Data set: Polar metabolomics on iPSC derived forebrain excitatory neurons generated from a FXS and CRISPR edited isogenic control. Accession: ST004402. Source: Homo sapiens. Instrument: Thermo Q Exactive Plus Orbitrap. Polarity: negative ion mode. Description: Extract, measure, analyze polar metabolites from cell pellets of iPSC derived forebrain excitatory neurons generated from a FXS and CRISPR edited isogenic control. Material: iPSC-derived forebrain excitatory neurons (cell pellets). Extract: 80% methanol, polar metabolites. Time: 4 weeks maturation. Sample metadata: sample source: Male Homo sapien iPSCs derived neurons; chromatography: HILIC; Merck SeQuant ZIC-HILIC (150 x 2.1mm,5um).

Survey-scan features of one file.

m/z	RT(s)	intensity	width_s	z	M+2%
215.068	975	3.6e4	20	-	-
181.051	975	3.5e4	19	-	-
207.088	976	5.1e4	54	-	-
144.019	976	4.7e4	20	-	-
196.935	976	4.2e4	22	-	-
180.041	978	4.1e4	17	-	-
117.020	979	1.5e5	9	-	-
94.040	979	6.4e4	26	-	-
116.931	979	4.3e4	6	-	-
174.041	979	4.2e4	28	-	-
92.032	979	3.6e4	22	-	-
132.030	979	3.4e4	10	-	-
197.057	979	3.2e4	12	-	-
187.073	979	3.2e4	46	-	-
137.071	979	3.2e4	10	-	-
187.098	981	3.7e4	15	-	-
131.060	981	3.3e4	20	-	-
227.105	981	3.0e4	9	-	-
231.100	981	3.0e4	10	-	-
117.020	984	1.1e5	4	-	-
116.906	985	2.1e5	96	-	-
84.027	986	3.1e4	6	-	-
